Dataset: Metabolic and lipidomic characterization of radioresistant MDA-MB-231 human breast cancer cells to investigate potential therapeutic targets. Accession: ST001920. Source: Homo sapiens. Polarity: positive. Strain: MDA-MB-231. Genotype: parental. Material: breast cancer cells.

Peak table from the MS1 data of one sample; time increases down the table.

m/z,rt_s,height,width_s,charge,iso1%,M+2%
1014.8,85,2.1e4,3,-,-,-
744.5,85,1.7e4,3,-,-,-
789.5,85,2.9e4,1,-,-,-
986.1,85,2.0e4,6,-,-,-
810.1,85,1.7e4,2,-,-,-
800.2,85,3.7e4,6,-,-,-
720.6,85,3.4e4,0,-,-,-
508.6,85,2.7e4,4,-,-,-
625.1,85,2.6e4,7,-,-,-
783.5,85,2.1e4,4,-,-,-
1040.4,85,2.0e4,2,-,-,-
770.6,85,1.7e4,1,-,-,-
759.4,85,3.3e4,2,-,-,-
564.2,85,2.9e4,7,-,-,-
607.1,85,1.9e4,13,-,-,-
1027.2,85,2.4e4,2,-,-,-
685.4,85,2.3e4,2,-,-,-
822.9,85,2.0e4,7,-,-,-
565.4,85,2.0e4,2,-,-,-
842.9,85,1.9e4,5,-,-,-
533.3,85,1.8e4,4,-,-,-
832.3,85,2.8e4,4,-,-,-
704.7,85,2.4e4,2,1,58,-
1173.7,85,2.2e4,1,-,-,-
811.9,85,1.8e4,4,-,-,-
685.9,85,1.8e4,13,-,-,-
1043.2,85,1.7e4,1,-,-,-
774.6,86,2.9e4,3,1,63,-
562.6,86,2.0e4,2,-,-,-
600.7,86,1.9e4,9,-,-,-
1009.4,86,3.6e4,18,-,-,-
985.3,86,2.6e4,5,-,-,-
822.1,86,1.9e4,2,-,-,-
624.3,86,1.8e4,4,-,-,-
896.5,86,2.4e4,9,-,-,-
1033.9,86,2.2e4,1,-,-,-
642.2,86,1.8e4,3,-,-,-
627.6,86,1.7e4,2,-,-,-
626.4,86,1.8e4,4,-,-,-
1056.2,86,1.7e4,3,-,-,-
895.8,86,2.8e4,12,-,-,-
1071.7,86,1.9e4,5,-,-,-
773.1,86,1.8e4,7,-,-,-
791.2,86,1.7e4,4,-,-,-
1034.1,86,3.5e4,1,-,-,-
1168.6,86,2.5e4,3,1,44,-
832.4,86,2.5e4,5,-,-,-
832.2,86,2.2e4,2,-,-,-
821.5,86,2.2e4,10,-,-,-
797.0,86,2.1e4,1,-,-,-
1065.9,86,2.1e4,2,-,-,-
622.9,86,2.0e4,12,-,-,-
590.9,86,1.8e4,7,-,-,-
590.5,86,1.8e4,5,-,-,-
1059.9,86,1.7e4,2,-,-,-
611.2,86,2.6e4,2,-,-,-
772.5,86,2.3e4,7,-,-,-
822.4,86,2.2e4,7,-,-,-
615.2,86,2.1e4,5,-,-,-
806.6,86,1.9e4,4,1,68,-
815.4,87,2.8e4,6,-,-,-
1040.2,87,2.4e4,1,-,-,-
592.3,87,2.2e4,4,-,-,-
799.6,87,2.2e4,5,-,-,-
580.8,87,2.0e4,9,-,-,-
896.4,87,1.8e4,2,1,88,-
707.9,87,1.8e4,2,-,-,-
1036.2,87,2.9e4,9,1,72,-
815.1,87,2.6e4,18,-,-,-
768.5,87,2.5e4,5,-,-,-
684.1,87,2.2e4,7,-,-,-
704.0,87,2.0e4,7,-,-,-
810.8,87,2.0e4,5,-,-,-
813.5,87,1.8e4,7,-,-,-
607.9,87,1.8e4,4,-,-,-
565.0,87,1.7e4,7,-,-,-
508.7,87,3.0e4,6,-,-,-
828.4,87,1.8e4,4,-,-,-
509.6,87,1.7e4,2,-,-,-
754.6,87,1.7e4,4,-,-,-
733.6,87,3.2e4,9,-,-,-
671.2,87,1.9e4,13,-,-,-
617.3,87,1.8e4,2,-,-,-
626.2,87,1.8e4,10,-,-,-
1070.5,87,1.7e4,5,1,78,-
782.6,87,3.4e4,6,-,-,-
769.4,87,2.3e4,4,-,-,-
1035.7,87,2.3e4,5,-,-,-
704.4,87,2.3e4,1,-,-,-
985.3,87,2.2e4,7,-,-,-
614.9,87,2.0e4,9,1,62,-
586.1,87,1.7e4,7,-,-,-
579.4,87,2.9e4,7,-,-,-
828.9,87,2.7e4,2,1,35,-
835.0,87,2.2e4,4,-,-,-
797.6,87,1.9e4,3,-,-,-
684.2,87,1.8e4,1,-,-,-
918.0,87,1.7e4,1,-,-,-
960.0,87,1.7e4,3,-,-,-
608.5,87,2.8e4,4,-,-,-
